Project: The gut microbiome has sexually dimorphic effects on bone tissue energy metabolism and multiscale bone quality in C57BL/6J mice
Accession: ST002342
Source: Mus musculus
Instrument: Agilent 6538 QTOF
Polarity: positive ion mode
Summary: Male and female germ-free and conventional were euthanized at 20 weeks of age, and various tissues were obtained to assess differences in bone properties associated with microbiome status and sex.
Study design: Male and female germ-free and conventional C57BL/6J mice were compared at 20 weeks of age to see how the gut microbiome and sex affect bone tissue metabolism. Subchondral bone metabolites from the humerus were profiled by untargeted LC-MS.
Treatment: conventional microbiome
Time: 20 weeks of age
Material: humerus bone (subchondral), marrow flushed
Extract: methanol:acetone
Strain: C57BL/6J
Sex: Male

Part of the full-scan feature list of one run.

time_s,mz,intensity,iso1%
645,116.069,1.2e3,-
645,122.080,1.1e3,-
646,112.109,1.2e3,-
646,220.932,1.0e3,-
647,120.964,3.7e3,-
647,285.276,1.7e3,-
647,198.101,1.0e3,-
649,139.121,2.2e3,-
649,172.856,1.4e3,-
649,245.095,1.3e3,-
649,289.119,1.0e3,-
650,204.884,2.5e3,-
650,140.915,1.7e3,-
650,305.154,1.4e3,-
650,144.990,1.2e3,-
650,197.910,1.1e3,-
651,186.100,2.3e3,-
651,127.032,1.8e3,-
653,220.875,1.8e3,-
654,126.023,2.4e3,-
654,139.100,1.7e3,-
654,102.053,1.7e3,-
654,130.048,1.4e3,-
655,134.891,2.2e3,-
655,113.939,2.0e3,-
657,128.948,2.2e3,-
657,213.886,1.5e3,-
657,137.126,1.2e3,-
658,120.968,4.3e3,-
658,295.188,1.7e3,-
658,168.106,1.6e3,-
658,161.977,1.2e3,-
658,100.988,1.1e3,-
660,142.974,4.2e3,-
661,137.962,3.3e3,-
661,305.148,1.9e3,-
661,125.960,1.6e3,-
661,197.910,1.2e3,-
662,230.092,2.7e3,-
662,126.997,1.6e3,-
662,184.084,1.5e3,-
664,164.925,2.1e3,-
664,1559.911,1.0e3,-
665,170.069,5.8e3,-
665,262.918,1.9e3,-
666,185.095,7.8e3,-
666,229.085,3.9e3,-
666,137.041,1.8e3,-
666,200.852,1.7e3,-
666,243.936,1.4e3,-
666,112.976,1.0e3,-
668,125.014,1.6e3,-
669,111.943,2.3e3,-
669,127.028,2.0e3,-
669,126.124,1.2e3,-
670,102.127,2.9e3,-
672,205.905,2.5e3,-
673,231.900,2.9e3,-
673,305.154,1.6e3,-
673,152.901,1.6e3,-
674,137.958,3.6e3,-
674,121.086,1.8e3,-
674,123.154,1.2e3,-
676,111.940,2.8e3,-
676,110.974,2.4e3,-
676,114.088,1.3e3,-
676,116.069,1.3e3,-
676,100.939,1.3e3,-
676,128.960,1.2e3,-
676,112.109,1.2e3,-
676,297.164,9.9e2,-
679,156.887,7.4e3,-
680,248.893,2.1e3,-
680,113.939,1.8e3,-
681,134.891,2.0e3,-
681,241.877,1.6e3,-
681,128.948,1.5e3,-
681,135.001,1.3e3,-
681,102.937,1.3e3,-
683,158.946,1.1e3,-
684,226.152,1.5e3,-
684,213.881,1.4e3,-
684,124.160,1.1e3,-
685,124.148,2.6e3,-
685,105.940,2.2e3,-
685,220.932,1.3e3,-
687,226.948,2.2e3,-
687,283.014,1.4e3,-
687,256.902,1.3e3,-
687,129.098,9.6e2,-
687,157.886,8.6e2,-
688,136.069,1.8e3,-
688,139.117,1.0e3,-
689,120.964,3.7e3,-
689,246.857,1.1e3,-
691,175.118,1.6e3,-
692,285.271,1.7e3,-
692,141.933,1.5e3,-
694,125.960,1.2e3,-
694,186.105,9.8e2,-
695,113.935,1.2e3,-
695,126.089,1.1e3,-
695,126.097,1.0e3,-
696,193.928,1.7e3,-
696,126.062,1.4e3,-
699,111.943,2.4e3,-
699,116.928,1.3e3,-
699,301.140,1.2e3,-
699,128.956,1.1e3,-
700,102.127,2.9e3,-
702,305.148,1.9e3,-
702,139.104,1.8e3,-
702,220.880,1.4e3,-
702,158.972,1.2e3,-
702,353.263,1.2e3,-
703,289.119,1.1e3,-
703,124.175,8.3e2,-
704,231.905,2.3e3,-
704,126.961,2.1e3,-
704,241.877,1.2e3,-
704,112.109,1.1e3,-
704,124.210,7.0e2,-
706,184.883,3.8e3,-
706,1521.949,9.5e2,-
707,120.968,2.6e3,-
707,111.940,2.5e3,-
707,139.100,1.2e3,-
707,135.001,8.9e2,-
709,214.136,2.1e3,-
709,152.901,1.3e3,-
709,201.883,1.1e3,-
710,134.887,1.9e3,-
710,285.276,1.7e3,-
710,318.871,9.3e2,-
711,143.991,2.0e3,-
711,116.947,1.4e3,-
713,102.053,1.7e3,-
713,172.089,8.1e2,-
714,137.106,4.1e3,-
714,305.154,2.1e3,-
714,226.152,1.1e3,-
715,124.152,2.5e3,-
715,157.891,1.2e3,-
715,301.134,1.0e3,-
717,220.875,1.5e3,-
717,139.117,1.3e3,-
718,113.935,1.3e3,-
718,132.899,1.2e3,-
719,102.123,2.5e3,-
719,143.995,2.1e3,-
721,217.097,3.9e3,-
721,126.965,1.9e3,-
721,141.933,1.2e3,-
722,158.959,1.4e3,-
724,110.974,1.4e3,-
724,1521.956,1.1e3,-
724,289.119,8.9e2,-
725,175.915,1.3e3,-
725,114.088,1.3e3,-
726,283.014,1.2e3,-
726,437.190,1.0e3,-
729,231.905,2.3e3,-
729,126.997,1.5e3,-
729,236.851,1.3e3,-
730,138.097,1.2e4,-
730,285.271,1.7e3,-
732,126.097,1.1e3,-
733,102.127,2.5e3,-
733,305.148,1.5e3,-
733,243.936,9.3e2,-
734,1259.933,1.4e3,-
734,102.053,1.4e3,-
734,166.133,1.3e3,-
734,128.948,1.2e3,-
737,132.899,1.0e3,-
739,126.961,2.8e3,-
739,102.123,2.2e3,-
739,148.110,2.0e3,-
739,134.891,1.4e3,-
740,204.884,1.9e3,-
740,305.154,1.4e3,-
740,158.972,1.1e3,-
740,289.119,9.1e2,-
741,139.100,9.5e2,-
741,221.874,9.2e2,-
744,161.977,1.6e3,-
745,262.918,1.5e3,-
745,259.108,9.1e2,-
747,114.951,1.9e3,-
747,245.095,1.2e3,-
748,113.935,2.0e3,-
748,124.152,2.0e3,-
748,305.148,1.9e3,-
749,1243.951,8.4e2,-
751,137.962,3.5e3,-
751,120.964,2.6e3,-
751,168.933,1.2e3,-
751,213.881,1.1e3,-
751,193.972,7.4e2,-
752,112.109,1.1e3,-
